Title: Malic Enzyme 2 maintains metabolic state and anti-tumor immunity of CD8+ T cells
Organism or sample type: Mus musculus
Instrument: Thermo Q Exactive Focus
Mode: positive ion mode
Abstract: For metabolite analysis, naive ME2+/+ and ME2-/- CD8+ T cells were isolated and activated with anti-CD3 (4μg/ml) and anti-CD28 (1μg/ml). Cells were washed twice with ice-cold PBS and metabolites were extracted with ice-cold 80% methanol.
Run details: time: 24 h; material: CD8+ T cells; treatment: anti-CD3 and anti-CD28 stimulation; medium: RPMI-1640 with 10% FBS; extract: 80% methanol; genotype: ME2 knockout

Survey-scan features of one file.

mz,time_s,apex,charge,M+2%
266.172,149,5.7e5,-,-
723.661,149,5.4e5,-,-
237.185,149,5.3e5,-,-
125.096,149,4.5e5,-,-
135.117,149,4.1e5,-,-
221.117,149,4.0e5,-,-
416.232,149,3.6e5,-,-
129.091,149,3.3e5,-,-
573.362,149,3.2e5,-,-
796.412,149,2.6e5,-,-
294.206,149,2.6e5,-,-
395.221,149,2.3e5,-,-
321.206,149,2.3e5,-,-
516.331,149,2.3e5,-,-
297.082,149,2.0e5,-,-
183.174,149,1.9e5,-,-
127.112,149,1.8e5,-,-
217.158,149,1.7e5,-,-
72.044,149,1.7e5,-,-
165.164,149,1.6e5,-,-
558.343,149,1.6e5,-,-
81.070,149,1.9e6,-,-
181.159,149,1.9e6,1,-
193.159,149,1.7e6,1,-
211.169,149,1.6e6,-,-
254.211,149,1.3e6,1,-
175.148,149,1.3e6,1,-
245.174,149,1.2e6,1,-
107.085,149,1.1e6,-,-
153.091,149,9.9e5,-,-
227.164,149,9.2e5,-,-
771.645,149,8.9e5,1,-
127.075,149,8.1e5,-,-
368.316,149,7.4e5,1,-
85.065,149,7.1e5,-,-
111.080,149,6.9e5,-,-
431.384,149,6.6e5,1,-
93.070,149,6.4e5,-,-
229.180,149,6.4e5,-,-
109.622,149,5.8e5,-,-
199.193,149,5.7e5,-,-
272.222,149,5.2e5,-,-
131.085,149,5.1e5,-,-
529.253,149,4.8e5,-,-
128.107,149,4.5e5,-,-
149.132,149,4.4e5,-,-
121.101,149,4.4e5,-,-
386.326,149,4.4e5,-,-
180.175,149,4.3e5,-,-
333.170,149,3.6e5,-,-
392.254,149,3.5e5,-,-
147.117,149,3.5e5,-,-
109.734,149,3.4e5,-,-
100.076,149,3.3e5,-,-
795.408,149,3.0e5,-,-
362.303,149,3.0e5,-,-
169.086,149,2.7e5,-,-
126.091,149,2.5e5,-,-
156.138,149,2.4e5,-,-
79.054,149,2.2e5,-,-
142.123,149,2.1e5,-,-
96.089,149,2.1e5,-,-
153.127,149,2.0e5,-,-
200.201,149,1.9e5,-,-
145.101,149,1.8e5,-,-
201.164,149,1.8e5,-,-
221.190,149,1.8e5,-,-
255.174,149,1.8e5,-,-
588.389,149,1.7e5,-,-
187.148,149,1.6e5,-,-
303.289,149,1.5e5,-,-
91.054,150,1.4e6,1,-
88.076,150,1.2e6,-,-
105.070,150,4.2e5,-,-
83.085,150,4.0e5,-,-
123.117,150,3.4e5,-,-
99.080,150,2.2e5,-,-
83.049,150,2.2e5,-,-
72.044,150,2.0e5,-,-
97.101,150,2.0e5,-,-
249.185,150,1.9e5,-,-
301.180,150,1.7e5,-,-
117.070,150,1.6e5,-,-
165.127,150,1.6e5,-,-
86.060,150,1.6e5,-,-
273.185,150,1.6e5,-,-
229.122,150,1.5e5,-,-
398.241,151,1.7e6,1,-
485.313,151,9.5e5,-,-
485.308,151,7.5e5,-,-
502.340,151,6.5e5,-,-
414.215,151,5.6e5,-,-
352.183,151,4.7e5,-,-
335.185,151,3.4e5,-,-
97.065,151,3.3e5,-,-
394.270,151,3.1e5,-,-
320.194,151,3.1e5,-,-
350.305,151,2.9e5,-,-
85.028,151,2.5e5,-,-
340.321,151,2.4e5,-,-
502.159,151,2.4e5,-,-
266.211,151,2.3e5,-,-
238.216,151,2.1e5,-,-
347.315,151,2.1e5,-,-
611.245,151,1.9e5,-,-
236.201,151,1.8e5,-,-
247.133,151,1.7e5,-,-
123.080,151,1.5e5,-,-
406.293,151,1.2e5,-,-
352.321,152,2.1e6,1,-
531.351,152,1.5e6,1,-
354.336,152,7.6e5,1,-
434.312,152,7.4e5,-,-
421.317,152,7.0e5,-,-
445.212,152,6.3e5,-,-
502.336,152,5.0e5,-,-
768.538,152,4.1e5,-,-
401.341,152,3.6e5,-,-
335.294,152,2.9e5,-,-
227.187,152,2.4e5,-,-
449.348,152,2.1e5,-,-
428.352,152,2.0e5,-,-
303.195,152,1.6e5,-,-
223.063,153,1.3e6,-,-
356.279,153,4.8e5,-,-
336.311,153,3.9e5,-,-
377.256,153,3.3e5,-,-
310.310,153,2.2e5,-,-
248.059,153,2.1e5,-,-
396.104,153,1.9e5,-,-
336.326,154,1.3e6,1,-
328.321,154,5.1e5,-,-
319.284,154,3.3e5,-,-
319.299,154,2.7e5,-,-
452.394,154,2.6e5,-,-
104.107,155,2.4e6,-,-
400.305,155,1.6e6,1,-
379.238,155,8.3e5,-,-
383.279,155,5.4e5,-,-
256.263,155,4.8e5,-,-
458.348,155,4.3e5,-,-
380.337,155,3.8e5,-,-
363.310,155,3.8e5,-,-
414.321,155,2.3e5,-,-
277.107,155,2.2e5,-,-
271.154,155,2.2e5,-,-
370.331,155,1.2e5,-,-
146.980,156,2.1e6,-,-
300.290,156,1.3e6,1,-
295.117,156,1.1e6,-,-
121.966,156,6.0e5,-,-
514.316,156,5.3e5,-,-
427.305,156,5.0e5,-,-
424.363,156,4.7e5,-,-
286.274,156,4.2e5,-,-
851.397,156,4.2e5,-,-
149.025,156,4.0e5,-,-
827.470,156,3.7e5,1,-
800.530,156,3.5e5,1,-
449.287,156,3.2e5,-,-
501.284,156,3.2e5,-,-
518.311,156,3.1e5,-,-
822.514,156,3.0e5,1,-
475.271,156,2.9e5,-,-
466.298,156,2.7e5,-,-
133.065,156,2.4e5,-,-
523.266,156,2.0e5,-,-
129.055,156,2.0e5,-,-
123.964,156,1.9e5,-,-
103.803,156,1.8e5,-,-
158.154,156,1.8e5,-,-
501.441,156,1.7e5,-,-
217.159,156,1.2e5,-,-
101.947,156,1.2e5,-,-
130.159,157,2.2e6,-,-
397.201,157,1.3e6,1,-
502.374,157,7.8e5,1,-
352.307,157,4.7e5,-,-
471.331,157,4.6e5,-,-
258.243,157,3.8e5,-,-
493.314,157,3.6e5,-,-
263.128,157,3.1e5,-,-
496.421,157,3.0e5,-,-
249.206,157,2.6e5,-,-
455.174,157,2.5e5,-,-
259.190,157,2.4e5,-,-
482.405,157,2.3e5,-,-
172.169,157,1.7e5,-,-
404.236,157,1.7e5,-,-
509.288,157,1.7e5,-,-
299.062,157,1.3e5,-,-
172.144,157,1.2e5,-,-
254.248,158,1.2e6,1,-
256.227,158,9.8e5,-,-
937.449,158,3.2e5,1,-
101.836,158,1.6e5,-,-
590.390,158,1.2e5,-,-
546.400,159,1.0e6,1,-
468.389,159,5.6e5,1,-
540.447,159,2.3e5,-,-
677.227,159,1.9e5,-,-
471.379,159,1.6e5,-,-
161.132,159,1.3e5,-,-
203.179,159,1.3e5,-,-
515.358,159,3.5e5,-,-
611.185,159,1.7e5,-,-
193.159,160,1.8e6,1,-
211.169,160,1.6e6,1,-
175.148,160,1.5e6,1,-
590.426,160,1.2e6,1,-
592.249,160,7.2e5,1,-
512.415,160,6.9e5,-,-
229.180,160,6.2e5,-,-
244.227,160,3.5e5,-,-
553.314,160,2.9e5,-,-
570.457,160,2.6e5,-,-
147.080,160,2.5e5,-,-
584.473,160,2.4e5,-,-
516.332,160,2.2e5,-,-
295.201,160,2.1e5,-,-
121.323,160,2.0e5,-,-
224.063,160,1.8e5,-,-
141.091,160,1.8e5,-,-
526.431,160,1.7e5,-,-
109.622,160,1.7e5,-,-
99.080,160,1.7e5,-,-
125.579,160,1.5e5,-,-
187.096,160,1.3e5,-,-
106.065,160,1.2e5,-,-
109.734,160,1.1e5,-,-
171.101,161,2.0e6,-,-
149.096,161,1.9e6,-,-
572.358,161,6.4e5,-,-
98.071,161,5.2e5,-,-
118.065,161,4.3e5,-,-
597.340,161,3.6e5,-,-
392.254,161,3.4e5,1,-
485.319,161,2.9e5,-,-
474.233,161,2.7e5,-,-
502.347,161,2.3e5,-,-
712.478,161,1.9e5,-,-
440.358,161,1.7e5,-,-
164.151,161,1.4e5,-,-
446.216,161,1.2e5,-,-
229.193,161,1.1e5,-,-
327.008,161,1.1e5,-,-
95.085,162,1.1e6,-,-
556.441,162,5.4e5,1,-
290.284,162,5.1e5,-,-
559.384,162,3.7e5,-,-
768.538,162,3.6e5,-,-
502.283,162,2.4e5,-,-
187.112,162,2.2e5,-,-
87.044,162,1.9e5,-,-
435.316,162,1.8e5,-,-
397.269,162,1.8e5,-,-
97.101,162,1.6e5,-,-
483.274,162,1.6e5,-,-
442.367,162,1.4e5,-,-
334.310,162,1.3e5,-,-
634.452,163,1.3e6,1,-
438.377,163,5.0e5,-,-
641.366,163,4.6e5,-,-
505.411,163,4.2e5,-,-
317.215,163,3.0e5,-,-
614.484,163,2.0e5,-,-
179.143,163,2.0e5,-,-
111.117,163,1.6e5,-,-
484.384,163,1.4e5,-,-
321.206,163,1.2e5,-,-
232.190,164,1.0e6,-,-
437.373,164,9.9e5,-,-
918.526,164,7.0e5,-,-
600.468,164,4.8e5,1,-
184.169,164,4.0e5,-,-
603.410,164,3.4e5,-,-
614.441,164,2.7e5,-,-
109.065,164,2.3e5,-,-
625.392,164,2.1e5,-,-
257.230,164,1.9e5,-,-
513.419,164,1.8e5,-,-
101.060,164,1.8e5,-,-
319.299,164,1.7e5,-,-
123.080,164,1.4e5,-,-
135.082,164,1.2e5,-,-
846.442,165,1.7e6,1,18
678.479,165,1.4e6,1,-
921.475,165,1.0e6,1,29
356.067,165,5.1e5,-,-
353.196,165,4.3e5,-,-
522.171,165,3.7e5,-,-
423.358,165,3.7e5,-,-
769.541,165,2.2e5,-,-
354.092,165,2.2e5,-,-
380.241,165,2.1e5,-,-
268.227,165,2.0e5,-,-
133.065,165,2.0e5,-,-
329.005,165,1.9e5,-,-
449.348,165,1.9e5,-,-
415.325,165,1.7e5,-,-
103.803,165,1.6e5,-,-
195.138,165,1.6e5,-,-
435.246,165,1.6e5,-,-
414.321,165,1.6e5,-,-
482.405,165,1.6e5,-,-
243.215,165,1.4e5,-,-
415.093,165,1.4e5,-,-
271.154,165,1.4e5,-,-
167.143,165,1.4e5,-,-
766.494,165,1.3e5,-,-
135.080,166,2.2e6,-,-
73.829,166,5.7e5,-,-
644.494,166,5.5e5,-,-
490.364,166,2.8e5,-,-
431.094,166,2.7e5,-,-
147.065,166,2.7e5,-,-
273.091,166,2.6e5,-,-
233.190,166,2.2e5,-,-
277.216,166,2.1e5,-,-
422.320,166,1.9e5,-,-
658.510,166,1.8e5,-,-
335.279,166,1.6e5,-,-
409.342,166,1.4e5,-,-
472.335,166,1.4e5,-,-
722.505,167,1.2e6,1,-
185.115,167,2.9e5,-,-
919.529,167,2.0e5,-,-
415.236,167,2.0e5,-,-
544.362,167,1.9e5,-,-
242.211,168,7.0e5,-,-
851.397,168,4.4e5,1,-
415.229,168,4.1e5,-,-
89.060,168,3.5e5,-,-
455.165,168,2.7e5,-,-
399.027,168,2.3e5,-,-
183.078,168,2.0e5,-,-
242.175,168,1.8e5,-,-
713.445,168,1.7e5,-,-
123.941,168,1.4e5,-,-
584.473,168,1.4e5,-,-
628.500,168,1.3e5,-,-
279.123,168,1.3e5,-,-
235.913,168,1.2e5,-,-
688.521,169,3.7e5,-,-
367.132,169,3.4e5,-,-
867.371,169,2.7e5,1,-
711.498,169,2.5e5,-,-
102.091,169,2.5e5,-,-
678.442,169,2.1e5,-,-
455.174,169,1.9e5,-,-
691.463,169,1.8e5,-,-
103.075,169,1.6e5,-,-
225.196,169,1.5e5,-,-
357.059,169,1.4e5,-,-
239.200,169,1.3e5,-,-
146.117,169,1.2e5,-,-
316.212,170,1.3e6,-,-
88.076,170,1.2e6,-,-
461.272,170,8.9e5,-,-
203.062,170,4.9e5,-,-
502.280,170,4.3e5,1,-
291.116,170,3.4e5,-,-
515.319,170,2.5e5,-,-
377.045,170,1.8e5,-,-
277.922,170,1.4e5,-,-
768.556,170,2.9e5,-,-
122.096,170,2.9e5,-,-
266.151,170,2.0e5,-,-
105.110,170,1.7e5,-,-
215.164,170,1.7e5,-,-
664.383,170,1.7e5,-,-
446.253,170,1.7e5,-,-
344.316,170,1.5e5,-,-
376.318,170,1.4e5,-,-
228.188,170,1.4e5,-,-
454.170,171,9.7e5,-,-
416.227,171,7.4e5,1,-
439.199,171,5.0e5,-,-
255.159,171,3.4e5,-,-
149.117,171,3.3e5,-,-
414.284,171,2.8e5,-,-
192.944,171,1.6e5,-,-
830.547,171,1.6e5,-,-
419.240,171,1.5e5,-,-
272.185,171,1.4e5,-,-
214.180,172,1.7e6,1,-
810.557,172,7.8e5,1,18
107.967,172,7.6e5,-,-
200.164,172,5.9e5,-,-
73.829,172,5.7e5,-,-
236.162,172,3.8e5,-,-
685.392,172,3.4e5,1,-
459.356,172,3.0e5,-,-
581.366,172,2.6e5,-,-
647.436,172,2.4e5,-,-
505.390,172,2.2e5,-,-
73.941,172,2.0e5,-,-
197.153,172,1.9e5,-,-
824.566,172,1.9e5,-,-
210.185,172,1.7e5,-,-
